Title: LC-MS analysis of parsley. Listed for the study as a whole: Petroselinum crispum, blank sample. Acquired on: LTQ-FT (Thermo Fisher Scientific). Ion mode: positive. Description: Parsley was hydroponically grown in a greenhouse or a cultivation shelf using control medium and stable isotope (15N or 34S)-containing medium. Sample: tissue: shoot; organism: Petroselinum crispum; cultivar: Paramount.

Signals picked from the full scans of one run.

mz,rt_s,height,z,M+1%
374.2204,2454,4.2e4,-,-
861.4284,2454,3.7e4,-,-
580.3547,2454,2.7e4,-,-
315.1798,2454,2.5e4,-,-
227.1641,2454,1.6e4,-,-
311.1704,2457,7.0e4,-,-
356.2275,2457,5.9e4,-,-
463.2169,2457,5.1e4,-,-
389.1835,2457,2.0e4,-,-
844.4159,2457,1.7e4,-,-
345.1542,2461,4.7e4,-,-
680.4054,2461,4.5e4,-,-
447.1125,2461,4.4e4,-,-
506.1886,2461,4.1e4,-,-
464.1418,2461,2.8e4,-,-
592.2597,2461,1.9e4,-,-
713.3633,2461,1.7e4,-,-
408.2216,2461,1.7e4,-,-
439.1762,2465,1.6e5,1,25
423.2025,2465,1.1e5,-,-
348.2016,2465,6.2e4,-,-
569.2818,2465,5.1e4,-,-
488.1506,2465,3.1e4,-,-
481.2503,2465,2.1e4,-,-
496.1668,2465,1.8e4,-,-
511.2092,2469,9.4e4,-,-
498.2536,2469,8.0e4,-,-
418.2064,2469,4.3e4,-,-
387.2012,2469,4.2e4,-,-
357.1179,2469,2.7e4,-,-
631.2601,2473,1.3e5,1,29
518.3170,2473,1.2e5,-,-
538.2865,2473,4.7e4,-,-
495.2412,2473,4.1e4,-,-
470.2576,2473,2.1e4,-,-
387.1283,2473,2.0e4,-,-
528.2652,2476,9.2e4,-,-
697.1604,2476,5.0e4,-,-
410.2397,2476,3.1e4,-,-
453.2328,2476,3.1e4,-,-
